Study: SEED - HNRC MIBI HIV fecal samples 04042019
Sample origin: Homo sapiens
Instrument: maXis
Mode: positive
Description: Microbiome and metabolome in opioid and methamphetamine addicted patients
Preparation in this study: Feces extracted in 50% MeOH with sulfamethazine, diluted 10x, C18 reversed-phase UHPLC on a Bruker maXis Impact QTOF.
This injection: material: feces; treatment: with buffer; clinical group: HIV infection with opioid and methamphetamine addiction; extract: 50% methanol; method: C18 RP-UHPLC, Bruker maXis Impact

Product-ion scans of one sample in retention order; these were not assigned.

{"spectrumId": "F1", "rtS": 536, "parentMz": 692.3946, "mzs": [692.3943,669.4183,233.1915,625.3935,660.4053,277.2181,121.0664,670.4213,660.9047,581.3655,493.3151,537.3389,234.1953,147.0809,149.0971,165.0916,690.4161,661.4059,407.2046,519.3356,607.3818,451.2357,626.3929,689.9258,651.4106,133.0862], "intensities": [100,4,3,3,3,3,2,2,2,2,1,1,1,1,1,1,1,1,1,1,1,1,1,1,1,1]}

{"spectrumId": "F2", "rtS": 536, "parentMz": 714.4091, "mzs": [714.4078,233.1925,682.4072,682.9037,277.2153,625.3965,669.4145,670.8809,670.3843,712.4088,581.3674,234.1966,563.3494,711.9157,191.1095,177.1138,89.0609,361.2354,601.8730,675.4084,404.7499,147.0816,505.2812,694.5720,363.1787,683.9293,711.5114,121.0665], "intensities": [100,6,5,4,3,2,2,2,2,2,2,2,1,1,1,1,1,1,1,1,1,1,1,1,1,1,1,1]}

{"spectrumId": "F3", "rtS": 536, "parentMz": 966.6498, "mzs": [966.6488,254.2140,255.2171,945.6800,946.6758], "intensities": [100,2,1,1,1]}

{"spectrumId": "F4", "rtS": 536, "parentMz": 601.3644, "mzs": [601.3638,277.2173,233.1908,121.0650,165.0902,598.5762,463.2588,133.0884], "intensities": [100,2,2,2,1,1,1,1]}

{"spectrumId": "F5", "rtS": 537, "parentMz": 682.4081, "mzs": [682.4108,277.2180,669.4150,625.3954,679.3630,645.3904,648.3563,679.9222,234.1958,87.0455,121.0688,233.1900,407.2097,165.0973,155.0659,679.8752,638.8897,363.1819], "intensities": [100,8,5,4,4,4,4,4,3,3,3,3,3,3,2,2,2,2]}

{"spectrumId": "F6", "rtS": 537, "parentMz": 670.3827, "mzs": [670.3817,233.1908,625.3981,638.3922,581.3644,638.8914,537.3428,277.2179,493.3144,147.0823,121.0667,451.2309,407.2088,651.4057,363.1744,582.3724,271.1530,626.3928,668.3858,519.3317,155.0713,667.8987,563.3560,538.3477], "intensities": [100,3,3,2,2,2,2,1,1,1,1,1,1,1,1,1,1,1,1,1,1,1,1,1]}

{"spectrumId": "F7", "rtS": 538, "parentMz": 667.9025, "mzs": [233.1928,625.3928,277.2176,638.3855,121.0650,581.3694,626.3982,282.2909,537.3371,147.0824,638.9060,519.3279,283.2953,240.2701,493.3165,651.4127,639.3944,234.1939,407.2073,667.9001,495.2548,582.3654,607.3790,627.4013,524.5083,165.0935,601.3220,89.0640], "intensities": [100,96,76,68,51,48,41,40,36,34,33,30,27,26,24,24,22,21,21,19,18,18,18,18,17,17,17,16]}

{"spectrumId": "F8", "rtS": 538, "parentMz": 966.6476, "mzs": [966.6470,254.2137,945.6584,962.6199,255.2132,298.2362,963.6147,648.3613], "intensities": [100,2,2,1,1,1,1,1]}

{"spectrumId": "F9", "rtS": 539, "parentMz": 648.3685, "mzs": [648.3679,625.3914,233.1911,277.2158,581.3668,537.3416,616.8803,121.0651,616.3781,266.2874,626.3949,165.0913,493.3088,582.3675,607.3832,617.3846,89.0613,563.3580,147.0839,271.1541,449.2849,407.2026,234.1924,519.3211,451.2311,149.0977,148.0826], "intensities": [100,4,3,2,2,2,2,1,1,1,1,1,1,1,1,1,1,1,1,1,1,1,1,1,1,1,1]}

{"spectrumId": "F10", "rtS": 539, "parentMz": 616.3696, "mzs": [616.3693,540.0093,477.9879,233.1909,277.2180,455.9904,558.0167,393.9721,121.0671,475.9953,331.9576,415.9745,407.2071,581.3640,184.8904,413.9757,563.3676,147.0819,290.9261,493.3199,607.3877,364.1786,133.0869,579.3494,613.8971,274.9344,337.2304,451.2300], "intensities": [100,8,3,3,3,2,2,2,2,2,1,1,1,1,1,1,1,1,1,1,1,1,1,1,1,1,1,1]}

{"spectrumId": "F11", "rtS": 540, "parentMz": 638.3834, "mzs": [638.3826,625.3885,121.0661,277.2172,636.1670,626.3992,635.1476,184.8898,635.4185,80.9501,283.2599,581.3579,582.3140,601.3668], "intensities": [100,6,4,4,3,3,3,2,2,2,2,2,2,2]}

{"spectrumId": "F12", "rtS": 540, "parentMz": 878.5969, "mzs": [878.5961,254.2129,255.2151,857.6228], "intensities": [100,2,1,1]}

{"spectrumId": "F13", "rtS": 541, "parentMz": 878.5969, "mzs": [878.5962,254.2134,255.2166], "intensities": [100,1,1]}

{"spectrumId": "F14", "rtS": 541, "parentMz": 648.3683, "mzs": [648.3678,233.1915,277.2185,581.3631,133.0858,625.3870,616.8811,537.3447,616.3666,266.2827,184.8894,121.0656,626.3993,582.3761,149.0949,427.2641,267.2860,449.2944,147.0807,493.3205,278.2160,431.2813,451.2406,165.0913,592.8018,93.0721], "intensities": [100,6,4,3,2,2,2,2,2,2,2,1,1,1,1,1,1,1,1,1,1,1,1,1,1,1]}

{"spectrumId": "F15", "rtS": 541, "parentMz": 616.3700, "mzs": [616.3697,540.0073,477.9893,558.0162,475.9946,455.9840,331.9586,413.9779,393.9742,415.9833,133.0891,395.9646,351.9617,204.9751,451.2397,289.9497,274.9301,478.9810,581.3782,269.9395,583.3714,333.9447,149.0996,560.3059,233.1910,291.9383,277.2147,407.2100], "intensities": [100,29,19,9,7,7,7,6,5,5,5,4,3,3,3,3,2,2,2,2,2,2,2,2,2,2,2,2]}

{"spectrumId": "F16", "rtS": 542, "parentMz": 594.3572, "mzs": [594.3559,581.3674,121.0667,233.1927,363.1828,115.0782,277.2158,407.1990,451.2336,147.0835], "intensities": [100,3,3,2,2,2,1,1,1,1]}

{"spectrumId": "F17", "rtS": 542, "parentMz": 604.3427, "mzs": [604.3419,581.3689,537.3400,233.1925,493.3157,277.2175,449.2844,582.3699,121.0665,572.3585,538.3456,234.1951,407.2049,572.8638,563.3538,147.0816,165.0942,450.2927,228.1497,519.3352,149.0991,133.0833,177.1281,583.3846,363.1811,135.1175], "intensities": [100,4,3,3,2,2,2,2,1,1,1,1,1,1,1,1,1,1,1,1,1,1,1,1,1,1]}

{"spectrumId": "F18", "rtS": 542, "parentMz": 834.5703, "mzs": [834.5705,254.2125,255.2167], "intensities": [100,1,1]}

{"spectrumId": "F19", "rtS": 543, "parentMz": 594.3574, "mzs": [594.3550,581.3589,121.0655,242.8511,233.1912,80.9506,591.3970,142.9397], "intensities": [100,4,4,4,3,3,3,2]}

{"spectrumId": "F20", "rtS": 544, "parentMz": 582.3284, "mzs": [582.3295,537.3402,493.3170,449.2868,563.3549,233.1900,121.0664,277.2217,519.3282,450.2850,558.0204,147.0815,538.3413,494.3223,550.8534,431.2780,405.2647,579.8571,243.1252,387.2550,234.1938,564.3621,471.2668,579.3768,200.0990,550.3473,447.2801,407.2020], "intensities": [100,5,4,2,2,2,1,1,1,1,1,1,1,1,1,1,1,1,1,1,1,1,1,1,1,1,1,1]}

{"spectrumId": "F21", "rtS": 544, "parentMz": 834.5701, "mzs": [834.5707,255.2130,254.2116,298.2404], "intensities": [100,1,1,1]}

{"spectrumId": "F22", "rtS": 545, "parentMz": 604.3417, "mzs": [604.3420,581.3730,233.1937,449.2802,494.3206,493.3030,121.0648,582.3703,572.3489,277.2235,537.3605,165.0909], "intensities": [100,6,4,3,3,2,2,2,2,2,2,1]}

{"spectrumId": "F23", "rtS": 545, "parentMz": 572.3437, "mzs": [572.3404,164.9199,537.3329,233.1918,277.2136,111.0074], "intensities": [100,8,6,5,4,4]}

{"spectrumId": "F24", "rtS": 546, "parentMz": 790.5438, "mzs": [790.5432,254.2116,255.2171], "intensities": [100,1,1]}

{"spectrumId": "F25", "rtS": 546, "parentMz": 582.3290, "mzs": [582.3289,537.3416,233.1915,493.3155,121.0659,184.8852,449.2895,558.0137], "intensities": [100,4,3,2,2,2,2,2]}

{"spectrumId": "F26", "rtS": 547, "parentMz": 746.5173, "mzs": [746.5177,493.3142], "intensities": [100,1]}

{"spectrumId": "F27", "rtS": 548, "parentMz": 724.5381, "mzs": [254.2124,542.3713,255.2159,298.2380,299.2432,724.5303,430.2452,543.3738,184.8922,277.2165,233.1919,612.3997,430.3116,204.1242,544.3786,216.9235,386.2967], "intensities": [100,32,24,21,7,6,6,5,4,4,4,3,3,3,3,3,3]}

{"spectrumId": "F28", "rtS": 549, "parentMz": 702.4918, "mzs": [702.4915,449.2893], "intensities": [100,1]}

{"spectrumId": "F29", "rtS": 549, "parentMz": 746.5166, "mzs": [746.5170,493.3093,254.2135], "intensities": [100,1,1]}

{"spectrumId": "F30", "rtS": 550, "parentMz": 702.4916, "mzs": [702.4919,449.2896], "intensities": [100,1]}

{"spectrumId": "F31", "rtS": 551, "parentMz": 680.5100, "mzs": [254.2121,498.3456,298.2415,255.2171,142.9386,499.3459,386.2218,678.5734,538.5195,315.1804,677.3796,109.1028,277.2144,568.3818,387.2234,677.4841,664.6283], "intensities": [100,39,22,20,11,10,7,7,6,5,5,5,5,5,5,5,5]}

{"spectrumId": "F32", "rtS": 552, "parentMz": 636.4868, "mzs": [254.2121,454.3167,255.2134,342.1926,455.3159,298.2397,633.1561,524.3581,634.1433,233.1921,525.3558,299.2441,165.0905,386.3026,581.3757,177.1132], "intensities": [100,83,34,22,22,19,11,10,8,8,7,7,6,5,5,5]}

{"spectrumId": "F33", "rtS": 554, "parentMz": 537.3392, "mzs": [537.3401,282.2817,184.8886,299.3107,242.8431,355.0671], "intensities": [100,11,5,5,3,2]}

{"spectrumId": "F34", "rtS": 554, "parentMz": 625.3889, "mzs": [622.0287,623.0316,540.0077,625.3908,477.9901,558.0161,393.9720,541.0092,475.9955,455.9894,415.9731], "intensities": [100,24,13,7,5,4,3,3,2,2,2]}

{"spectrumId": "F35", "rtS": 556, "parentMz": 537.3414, "mzs": [537.3401,282.2779,184.8890,401.2954,299.3031,90.9781], "intensities": [100,13,3,3,2,2]}

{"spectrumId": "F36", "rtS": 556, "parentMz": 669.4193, "mzs": [669.4193,184.8887], "intensities": [100,3]}

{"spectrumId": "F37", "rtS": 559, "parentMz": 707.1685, "mzs": [707.1699,357.0649,355.0684,356.0721,223.0633,431.0934,705.4883,286.0166,373.1029,225.0674,128.9566,300.0656,301.0589,358.7727,361.0243,164.9216,359.0308], "intensities": [100,9,6,6,4,4,4,3,3,3,3,2,2,2,2,2,2]}

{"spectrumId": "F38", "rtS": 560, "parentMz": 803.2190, "mzs": [803.2181,801.4965,800.5433,799.5396,306.2751,583.8959,273.1910,496.3262,592.3334,342.7706,554.8658,438.2942], "intensities": [100,36,12,12,5,4,3,3,3,3,3,3]}

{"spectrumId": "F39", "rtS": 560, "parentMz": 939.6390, "mzs": [939.6380,228.2032,284.8102], "intensities": [100,2,2]}

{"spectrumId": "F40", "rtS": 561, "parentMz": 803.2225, "mzs": [803.2171,801.5003,496.3377,306.2806,799.5230,800.5352,409.7699,438.2879,175.1367,592.3123,801.5833,117.0930,467.3087,621.4225,322.2057,438.7929], "intensities": [100,42,7,6,5,5,5,5,4,4,4,3,3,3,3,3]}

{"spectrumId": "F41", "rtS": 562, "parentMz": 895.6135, "mzs": [895.6108,227.2014,228.2086,893.6765], "intensities": [100,2,2,1]}

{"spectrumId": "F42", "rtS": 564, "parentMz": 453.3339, "mzs": [187.0370,450.2896,451.2935,184.8885,453.3348,188.0425], "intensities": [100,41,17,15,15,13]}

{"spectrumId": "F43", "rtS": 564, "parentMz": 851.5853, "mzs": [851.5858,227.2024,228.2051,847.6310,848.6335], "intensities": [100,3,1,1,1]}

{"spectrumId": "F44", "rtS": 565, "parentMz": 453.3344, "mzs": [187.0375,450.2935,451.2953,188.0394,184.8888,453.3350,205.0517,107.9675,185.8916], "intensities": [100,32,20,11,10,7,6,4,4]}

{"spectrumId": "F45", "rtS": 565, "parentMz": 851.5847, "mzs": [851.5859,227.2023,140.0725,849.6061], "intensities": [100,2,1,1]}

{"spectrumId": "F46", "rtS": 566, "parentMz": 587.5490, "mzs": [587.5484,80.9506,558.0382,584.3467], "intensities": [100,4,2,2]}

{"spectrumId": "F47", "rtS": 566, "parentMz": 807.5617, "mzs": [807.5590,803.8846,804.2195,803.5494,228.2053,227.2035,804.6140,804.5618], "intensities": [100,4,2,2,1,1,1,1]}

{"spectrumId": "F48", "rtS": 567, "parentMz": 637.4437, "mzs": [637.4454,635.4603,603.4289,635.1458,634.1545,634.4988,494.4907,601.4233,354.0703,235.1638], "intensities": [100,4,4,4,4,3,3,3,2,2]}

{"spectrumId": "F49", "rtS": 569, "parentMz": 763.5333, "mzs": [763.5331,227.2022,228.2045], "intensities": [100,1,1]}

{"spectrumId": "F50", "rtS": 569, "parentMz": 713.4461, "mzs": [713.4442,414.3005,339.2675,415.3038,412.2830,201.1645,175.1492,711.1601,215.1825,319.2439,257.1874,264.2681,710.7422,158.0811,710.1599,121.1043,711.4638,135.1171], "intensities": [100,32,13,9,7,6,6,5,4,4,4,4,4,4,4,3,3,3]}

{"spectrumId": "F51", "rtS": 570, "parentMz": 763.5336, "mzs": [763.5328,227.2000,228.2048], "intensities": [100,1,1]}
